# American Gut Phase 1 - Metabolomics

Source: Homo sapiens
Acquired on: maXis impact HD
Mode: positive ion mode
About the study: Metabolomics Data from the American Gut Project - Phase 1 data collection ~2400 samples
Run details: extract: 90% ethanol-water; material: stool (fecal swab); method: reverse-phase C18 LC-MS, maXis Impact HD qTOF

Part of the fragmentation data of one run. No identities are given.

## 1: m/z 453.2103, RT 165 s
abundant (over 30%): 451.2155 | less abundant (10 to 30%): 393.2108 453.2127

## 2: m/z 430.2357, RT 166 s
abundant (over 30%): 89.0594 133.0852 415.2534 | less abundant (10 to 30%): 177.1110 416.2565 | low abundance (up to 10%): 221.1376 371.2274

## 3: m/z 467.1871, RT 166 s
abundant (over 30%): 407.1895 465.1940 467.1834 | low abundance (up to 10%): 83.0506 89.0614 125.0415 195.0636 197.1401 206.0399 337.1652 365.1106 408.1890 450.1140 465.1372

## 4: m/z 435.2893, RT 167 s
abundant (over 30%): 89.0595 133.0857 416.2562 433.2837 | less abundant (10 to 30%): 134.0898 177.1116 415.2530 417.2607 432.2814 | low abundance (up to 10%): 90.0620 131.0709 178.1138 221.1400 418.2616

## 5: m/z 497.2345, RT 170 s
abundant (over 30%): 497.2357 | less abundant (10 to 30%): 495.2400 | low abundance (up to 10%): 167.1437 185.0721 225.1298 236.0662 238.0424 243.0994 251.0815 281.7183 357.0891 393.2140 401.1170 476.1153

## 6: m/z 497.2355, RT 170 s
abundant (over 30%): 495.2404 497.2364 | less abundant (10 to 30%): 437.2323

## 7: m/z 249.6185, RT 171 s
abundant (over 30%): 145.0161 205.0884 207.0527 227.1028 233.0677 | less abundant (10 to 30%): 139.0499 161.0644 163.0266 181.0369 183.0794 189.0407 196.0872 | low abundance (up to 10%): 158.1555 177.0387

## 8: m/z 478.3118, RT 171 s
abundant (over 30%): 89.0593 133.0853 459.2799 476.3062 | less abundant (10 to 30%): 177.1115 460.2833 | low abundance (up to 10%): 221.1375 265.1629 415.2547 461.2857 478.3124

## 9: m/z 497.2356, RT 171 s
abundant (over 30%): 495.2408 | less abundant (10 to 30%): 437.2385 497.2375 | low abundance (up to 10%): 438.2372

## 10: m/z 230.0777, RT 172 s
abundant (over 30%): 230.0760 | less abundant (10 to 30%): 192.8285 | low abundance (up to 10%): 119.9512 133.1002 137.0915 148.9968 183.1321 211.1396 213.0392 213.1499

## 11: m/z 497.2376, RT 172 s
abundant (over 30%): 495.2404 | less abundant (10 to 30%): 437.2356 | low abundance (up to 10%): 497.2370

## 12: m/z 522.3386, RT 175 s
abundant (over 30%): 89.0593 133.0853 503.3069 520.3329 | less abundant (10 to 30%): 177.1115 504.3102 | low abundance (up to 10%): 134.0893 221.1376 265.1636 309.1909 505.3107 522.3373

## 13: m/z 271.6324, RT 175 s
abundant (over 30%): 145.0156 161.0625 163.0266 174.0700 183.0790 189.0432 205.0898 207.0567 227.1053 233.0712 249.1190 251.0791 | less abundant (10 to 30%): 196.0856 240.1136

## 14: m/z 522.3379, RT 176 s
abundant (over 30%): 89.0595 133.0854 503.3062 520.3331 | less abundant (10 to 30%): 177.1117 504.3094 | low abundance (up to 10%): 221.1383 265.1628 309.1901 459.2794 505.3122 522.3385

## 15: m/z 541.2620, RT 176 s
abundant (over 30%): 541.2620 | less abundant (10 to 30%): 539.2648 | low abundance (up to 10%): 194.1231 231.1667 260.0836 313.1944 317.2042 359.0903 374.1604 461.3084 469.7568 481.2615 487.9159 507.1238

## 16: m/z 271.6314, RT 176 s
abundant (over 30%): 145.0168 163.0272 189.0412 207.0565 218.0992 227.1076 233.0705 249.1163 | less abundant (10 to 30%): 89.0596 161.0664 174.0721 183.0770 205.0864 251.0762

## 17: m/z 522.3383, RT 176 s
abundant (over 30%): 89.0594 133.0853 503.3060 520.3326 | less abundant (10 to 30%): 177.1120 504.3100 | low abundance (up to 10%): 221.1383 265.1643 309.1910 505.3108 522.3377

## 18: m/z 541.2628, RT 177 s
abundant (over 30%): 539.2678 541.2642 | less abundant (10 to 30%): 481.2599

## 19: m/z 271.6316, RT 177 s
abundant (over 30%): 163.0268 189.0425 207.0527 249.1195 | less abundant (10 to 30%): 145.0124 176.0466 181.0399 206.0931 227.0988 231.1136 233.0722 235.0777 250.1194 251.0823

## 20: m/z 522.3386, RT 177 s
abundant (over 30%): 89.0592 133.0854 503.3060 520.3328 | less abundant (10 to 30%): 177.1113 504.3102 | low abundance (up to 10%): 87.0434 221.1383 265.1628 505.3125 522.3365

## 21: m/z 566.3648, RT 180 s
abundant (over 30%): 547.3329 564.3588 | less abundant (10 to 30%): 89.0596 133.0855 177.1115 548.3358 | low abundance (up to 10%): 221.1378 549.3386 566.3647

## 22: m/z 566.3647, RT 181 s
abundant (over 30%): 133.0855 547.3328 564.3591 | less abundant (10 to 30%): 89.0594 177.1116 548.3361 | low abundance (up to 10%): 221.1378 549.3392 566.3647

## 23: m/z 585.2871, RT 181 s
abundant (over 30%): 583.2925 585.2881 | low abundance (up to 10%): 525.2892 526.2853

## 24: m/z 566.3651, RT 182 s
abundant (over 30%): 89.0595 133.0854 547.3325 564.3596 | less abundant (10 to 30%): 177.1109 548.3359 | low abundance (up to 10%): 87.0438 221.1383 549.3360 566.3657

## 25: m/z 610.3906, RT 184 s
abundant (over 30%): 591.3594 608.3854 | less abundant (10 to 30%): 89.0595 133.0853 592.3624 | low abundance (up to 10%): 177.1115 610.3896

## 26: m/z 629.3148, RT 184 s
abundant (over 30%): 629.3157 | low abundance (up to 10%): 141.0582 169.0795 177.1097 207.0555 207.1029 221.9118 277.9978 384.1898 395.9167 486.2602 603.1483 620.7754 627.3113

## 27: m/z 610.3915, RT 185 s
abundant (over 30%): 591.3585 608.3854 | less abundant (10 to 30%): 89.0594 133.0853 592.3622 | low abundance (up to 10%): 177.1120 221.1377 610.3899

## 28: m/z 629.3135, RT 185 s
abundant (over 30%): 629.3154 | less abundant (10 to 30%): 627.3184 | low abundance (up to 10%): 153.9253 155.1450 226.0607 241.0820 287.1640 481.2342 517.7764 543.8268 547.1877 563.9294 569.3234 627.2311

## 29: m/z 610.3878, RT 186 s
abundant (over 30%): 591.3600 608.3856 | less abundant (10 to 30%): 89.0592 133.0857 177.1119 592.3610 | low abundance (up to 10%): 610.3924

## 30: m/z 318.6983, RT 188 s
abundant (over 30%): 89.0594 133.0854 177.1109 | less abundant (10 to 30%): 80.0542 102.0677 124.0803 146.0940 155.0990 | low abundance (up to 10%): 107.0709 131.0658 134.0889 175.0941 199.1250 221.1384
